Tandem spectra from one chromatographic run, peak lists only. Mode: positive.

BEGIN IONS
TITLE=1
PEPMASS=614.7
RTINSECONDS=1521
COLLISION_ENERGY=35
264.9 6
310.0 12
381.0 20
422.4 15
433.0 27
436.2 22
452.1 40
467.3 18
484.1 9
484.9 8
485.6 43
486.2 23
496.7 9
509.2 26
511.4 9
521.2 7
524.6 73
528.6 57
549.9 41
551.3 8
551.9 41
575.9 13
596.6 100
598.2 28
END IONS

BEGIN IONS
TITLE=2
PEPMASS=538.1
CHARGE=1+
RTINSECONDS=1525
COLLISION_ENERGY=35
230.9 6
306.1 12
317.1 5
334.0 100
409.0 72
520.2 9
END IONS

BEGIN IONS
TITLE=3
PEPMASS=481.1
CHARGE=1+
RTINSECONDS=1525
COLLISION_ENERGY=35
352.0 100
463.2 7
END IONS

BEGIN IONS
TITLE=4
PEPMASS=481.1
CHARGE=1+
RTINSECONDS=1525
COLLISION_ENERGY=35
335.1 3
352.0 55
353.0 100
463.2 2
464.2 9
END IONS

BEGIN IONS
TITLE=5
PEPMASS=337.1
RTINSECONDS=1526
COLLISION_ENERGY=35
128.9 8
156.9 37
229.0 4
246.9 100
319.0 7
END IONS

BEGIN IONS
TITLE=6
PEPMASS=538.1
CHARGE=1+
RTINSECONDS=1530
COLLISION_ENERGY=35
231.1 5
306.0 13
317.1 6
334.0 100
409.0 70
520.1 12
END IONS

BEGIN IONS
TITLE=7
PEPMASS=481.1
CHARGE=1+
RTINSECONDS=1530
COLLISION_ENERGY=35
335.0 2
352.1 100
463.1 7
END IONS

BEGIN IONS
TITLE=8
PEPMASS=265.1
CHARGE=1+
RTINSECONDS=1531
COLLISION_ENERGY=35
118.9 3
136.0 3
172.0 3
229.9 34
247.2 41
248.0 100
END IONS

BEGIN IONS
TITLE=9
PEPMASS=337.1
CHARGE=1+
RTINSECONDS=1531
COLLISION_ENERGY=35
129.0 5
157.0 36
229.0 2
246.9 100
319.2 5
END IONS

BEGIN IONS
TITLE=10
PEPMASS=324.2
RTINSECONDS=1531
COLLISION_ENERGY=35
212.1 3
268.1 100
306.0 2
END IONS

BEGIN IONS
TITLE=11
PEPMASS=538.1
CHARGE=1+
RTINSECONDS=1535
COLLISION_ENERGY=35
231.1 6
306.1 11
317.2 5
334.0 100
409.1 70
520.2 11
END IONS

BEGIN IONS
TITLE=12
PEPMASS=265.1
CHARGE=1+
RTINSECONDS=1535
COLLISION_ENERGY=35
171.8 4
230.0 35
247.2 40
248.0 100
END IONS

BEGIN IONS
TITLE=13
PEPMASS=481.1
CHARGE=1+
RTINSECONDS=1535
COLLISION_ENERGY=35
352.0 100
463.2 7
END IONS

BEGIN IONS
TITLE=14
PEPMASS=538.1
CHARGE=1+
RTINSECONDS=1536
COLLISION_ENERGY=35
231.0 5
232.1 3
306.0 8
307.1 7
317.2 4
318.2 4
334.0 58
335.0 100
409.1 30
410.0 84
521.1 17
END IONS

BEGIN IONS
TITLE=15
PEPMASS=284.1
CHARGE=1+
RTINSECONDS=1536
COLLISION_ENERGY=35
151.9 100
END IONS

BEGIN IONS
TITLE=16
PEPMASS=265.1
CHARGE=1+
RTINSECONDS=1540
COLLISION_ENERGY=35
172.0 2
229.9 34
247.1 36
247.9 100
END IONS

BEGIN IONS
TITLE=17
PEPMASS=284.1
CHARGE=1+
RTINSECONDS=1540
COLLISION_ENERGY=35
151.9 100
END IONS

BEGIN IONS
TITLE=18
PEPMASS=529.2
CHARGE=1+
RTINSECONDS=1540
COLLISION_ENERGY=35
229.9 5
247.9 7
265.1 100
END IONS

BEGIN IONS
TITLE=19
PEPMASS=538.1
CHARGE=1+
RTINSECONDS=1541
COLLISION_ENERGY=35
231.0 5
232.0 6
306.0 8
307.1 10
317.1 2
318.1 5
334.0 72
335.1 100
409.1 40
410.0 88
464.0 2
520.4 2
521.2 21
END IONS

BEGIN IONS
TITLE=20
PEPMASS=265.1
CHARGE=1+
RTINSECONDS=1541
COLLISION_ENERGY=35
129.9 4
173.0 2
201.5 4
230.8 36
248.2 44
249.0 100
257.5 4
END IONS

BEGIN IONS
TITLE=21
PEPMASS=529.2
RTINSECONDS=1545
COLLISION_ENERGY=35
162.2 3
230.1 3
247.8 6
265.0 100
319.2 2
344.0 2
365.1 3
400.0 4
462.2 4
510.9 3
END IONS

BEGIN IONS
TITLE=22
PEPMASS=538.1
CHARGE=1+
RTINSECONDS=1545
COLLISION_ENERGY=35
231.1 9
232.1 5
306.0 11
307.1 14
317.3 2
318.1 6
334.0 67
335.1 100
409.1 41
410.1 97
521.1 22
END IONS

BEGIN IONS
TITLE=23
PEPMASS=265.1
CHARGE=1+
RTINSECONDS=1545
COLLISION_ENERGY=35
130.0 8
192.4 3
201.6 10
230.2 4
230.9 28
234.5 5
248.1 44
249.0 100
257.5 12
END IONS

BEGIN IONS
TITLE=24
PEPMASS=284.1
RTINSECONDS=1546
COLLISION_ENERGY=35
151.9 100
266.0 5
END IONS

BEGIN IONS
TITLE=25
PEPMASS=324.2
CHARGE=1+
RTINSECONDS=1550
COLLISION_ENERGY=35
212.1 4
268.1 100
306.1 2
END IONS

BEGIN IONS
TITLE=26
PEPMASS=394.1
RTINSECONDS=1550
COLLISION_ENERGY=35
118.9 8
135.9 11
265.0 100
376.0 2
END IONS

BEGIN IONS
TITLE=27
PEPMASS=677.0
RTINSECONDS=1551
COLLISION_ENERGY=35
262.1 14
267.0 35
298.0 43
371.3 33
373.1 31
378.2 37
404.7 100
446.0 28
454.4 29
477.2 42
578.2 23
657.1 46
658.1 79
659.0 23
END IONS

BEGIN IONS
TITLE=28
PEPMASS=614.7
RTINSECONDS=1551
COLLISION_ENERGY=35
227.2 10
236.1 28
302.1 10
322.9 8
333.3 33
355.2 47
356.2 86
410.2 62
412.9 24
452.6 13
453.2 34
467.7 35
472.8 19
480.9 27
484.2 11
485.1 100
486.3 38
511.3 10
523.8 15
539.4 18
550.4 59
551.9 26
555.7 31
568.0 31
570.2 12
594.0 30
596.1 30
597.9 26
END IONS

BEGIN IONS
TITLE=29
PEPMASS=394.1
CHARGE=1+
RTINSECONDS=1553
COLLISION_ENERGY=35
118.9 9
135.9 11
265.0 100
376.1 3
END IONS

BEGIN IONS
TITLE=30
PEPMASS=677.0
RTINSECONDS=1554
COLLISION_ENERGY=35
265.0 24
274.0 13
298.2 25
345.1 31
374.2 33
503.0 23
506.0 15
514.1 61
515.3 12
564.0 21
584.2 100
624.0 31
658.5 62
END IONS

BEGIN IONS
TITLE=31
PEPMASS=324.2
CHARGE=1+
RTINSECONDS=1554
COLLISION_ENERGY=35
129.9 3
212.0 3
268.1 100
315.1 3
END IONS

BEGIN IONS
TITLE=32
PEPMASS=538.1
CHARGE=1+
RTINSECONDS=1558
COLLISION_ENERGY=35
231.0 5
306.1 13
317.1 5
334.0 100
409.0 69
520.1 11
END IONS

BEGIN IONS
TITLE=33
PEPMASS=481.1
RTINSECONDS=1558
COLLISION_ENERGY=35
352.0 100
463.1 9
END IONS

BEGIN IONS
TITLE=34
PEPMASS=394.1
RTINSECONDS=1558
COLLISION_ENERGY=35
118.9 9
135.9 12
265.0 100
376.1 3
END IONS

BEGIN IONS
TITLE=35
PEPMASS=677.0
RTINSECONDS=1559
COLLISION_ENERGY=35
268.2 7
314.1 17
434.4 10
441.2 6
455.0 5
491.3 14
515.4 14
525.3 6
540.6 25
544.2 21
546.9 8
554.0 11
595.9 100
640.7 8
644.7 7
657.3 12
659.2 19
END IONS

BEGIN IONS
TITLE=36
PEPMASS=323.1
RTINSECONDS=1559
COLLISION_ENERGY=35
115.9 2
129.9 100
130.9 5
144.9 4
161.9 8
217.1 2
235.7 2
258.6 52
262.8 2
276.2 2
277.0 5
282.2 2
285.5 47
286.1 8
291.5 43
292.2 8
304.1 4
305.1 9
306.8 3
308.2 3
314.5 69
315.2 8
END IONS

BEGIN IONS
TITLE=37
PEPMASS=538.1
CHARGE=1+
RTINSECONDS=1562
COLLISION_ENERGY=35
231.0 6
306.0 10
317.1 5
334.0 100
409.1 72
520.1 12
END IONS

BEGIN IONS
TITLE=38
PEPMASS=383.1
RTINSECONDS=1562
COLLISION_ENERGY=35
145.0 5
175.0 3
203.1 10
204.0 4
217.0 9
221.1 20
227.1 4
245.1 9
263.0 69
292.9 2
299.1 4
329.2 6
347.1 16
348.2 4
365.2 100
366.2 3
END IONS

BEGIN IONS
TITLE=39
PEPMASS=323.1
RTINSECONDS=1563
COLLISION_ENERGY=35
116.0 3
130.0 100
131.0 3
145.0 4
162.0 18
194.1 4
196.1 2
217.0 7
217.9 2
230.9 4
246.9 2
258.5 63
259.2 8
276.7 12
282.0 3
285.5 67
286.2 9
287.0 2
291.5 44
292.2 7
304.4 6
305.1 13
306.3 3
307.1 4
314.5 82
315.2 11
END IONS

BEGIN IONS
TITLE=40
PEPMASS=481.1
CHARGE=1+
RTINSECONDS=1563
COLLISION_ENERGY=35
334.9 3
352.0 100
463.2 8
END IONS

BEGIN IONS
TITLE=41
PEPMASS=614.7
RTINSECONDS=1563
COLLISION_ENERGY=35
231.9 29
272.0 11
322.7 17
334.2 49
354.1 17
355.0 11
399.3 12
436.1 14
482.2 9
485.1 12
499.3 21
517.2 9
518.0 9
529.9 12
531.9 25
550.0 100
560.5 17
565.1 33
568.1 19
569.4 16
570.4 16
571.5 19
577.5 37
578.6 14
596.8 93
597.4 26
598.8 15
605.8 13
END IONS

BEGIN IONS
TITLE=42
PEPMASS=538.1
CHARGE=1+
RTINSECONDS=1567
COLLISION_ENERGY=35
231.0 7
306.1 13
317.1 6
334.0 100
409.1 75
520.1 11
END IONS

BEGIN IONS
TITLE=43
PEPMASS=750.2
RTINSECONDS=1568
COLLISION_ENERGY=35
243.1 20
310.3 27
318.3 10
497.2 36
618.6 11
645.3 38
650.2 100
670.2 18
695.3 16
731.8 19
END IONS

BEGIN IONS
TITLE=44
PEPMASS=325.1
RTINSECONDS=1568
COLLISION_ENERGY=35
212.0 3
268.1 100
269.1 21
271.0 3
288.8 7
307.0 4
END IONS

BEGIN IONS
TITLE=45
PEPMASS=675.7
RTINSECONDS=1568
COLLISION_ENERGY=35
212.6 62
213.3 27
244.9 61
258.9 34
366.5 76
445.3 29
453.0 26
464.1 64
469.2 37
491.5 24
499.6 71
514.2 97
520.9 43
539.1 93
578.1 27
583.2 100
602.2 19
612.4 76
622.4 27
628.9 41
641.1 34
656.0 80
657.1 34
658.5 43
659.2 17
END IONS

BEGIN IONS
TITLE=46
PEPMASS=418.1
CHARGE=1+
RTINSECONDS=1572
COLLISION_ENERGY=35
134.0 5
136.0 3
151.9 12
170.1 24
332.2 29
338.2 6
356.1 42
374.2 100
400.2 52
END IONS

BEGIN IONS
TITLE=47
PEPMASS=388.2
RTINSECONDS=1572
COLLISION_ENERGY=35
298.2 100
END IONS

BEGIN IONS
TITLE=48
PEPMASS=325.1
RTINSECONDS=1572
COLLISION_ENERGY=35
212.1 3
268.1 100
269.1 22
271.0 2
288.9 8
306.9 3
END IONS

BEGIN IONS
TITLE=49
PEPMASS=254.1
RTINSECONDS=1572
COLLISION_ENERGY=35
146.0 3
171.9 2
175.9 3
188.0 4
206.0 61
207.9 4
210.0 3
212.9 2
218.1 13
226.2 3
235.9 100
END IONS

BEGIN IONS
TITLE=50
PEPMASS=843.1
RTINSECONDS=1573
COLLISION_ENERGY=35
479.1 12
570.8 23
635.1 15
664.4 5
681.3 12
697.0 6
716.2 8
788.3 28
807.7 43
809.6 100
824.8 23
827.9 99
END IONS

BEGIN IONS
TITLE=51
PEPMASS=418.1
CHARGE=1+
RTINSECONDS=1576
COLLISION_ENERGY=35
134.0 5
135.9 3
151.9 16
170.0 26
332.2 29
338.2 7
356.1 41
374.2 100
400.1 57
END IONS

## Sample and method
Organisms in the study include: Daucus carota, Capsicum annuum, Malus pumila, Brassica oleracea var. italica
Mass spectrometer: LTQ-FT (Thermo Fisher Scientific)
Sample: isolate: KDRI2022_SE62_KP012; organism: Allium cepa; tissue: peeled bulb
Data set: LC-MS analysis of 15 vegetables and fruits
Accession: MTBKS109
